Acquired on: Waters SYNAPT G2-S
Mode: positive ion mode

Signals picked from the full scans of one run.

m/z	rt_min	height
451.187	6.71	6.1e3
295.148	6.71	5.1e3
191.104	6.71	4.8e3
289.176	6.71	4.5e3
467.189	6.71	3.4e3
483.214	6.71	2.7e3
271.166	6.71	2.6e3
235.166	6.71	2.6e3
279.154	6.71	2.4e3
338.228	6.79	3.7e4
357.274	6.79	2.0e4
300.155	6.79	1.6e4
391.131	6.79	1.2e4
591.305	6.79	8.8e3
219.172	6.79	7.5e3
318.204	6.79	7.5e3
439.188	6.79	7.2e3
326.228	6.79	6.0e3
353.189	6.79	4.2e3
459.213	6.79	3.5e3
147.115	6.79	3.5e3
324.153	6.79	3.2e3
465.203	6.79	2.6e3
494.231	6.79	2.3e3
358.254	6.85	1.5e5
441.203	6.85	6.5e4
485.229	6.85	2.3e4
369.147	6.85	1.3e4
355.258	6.85	1.3e4
607.299	6.85	9.2e3
265.175	6.85	7.2e3
453.167	6.85	6.7e3
521.264	6.85	6.7e3
189.162	6.85	5.8e3
257.154	6.85	5.0e3
229.123	6.85	4.9e3
207.172	6.85	4.9e3
257.224	6.85	4.5e3
519.291	6.85	4.4e3
373.269	6.85	4.2e3
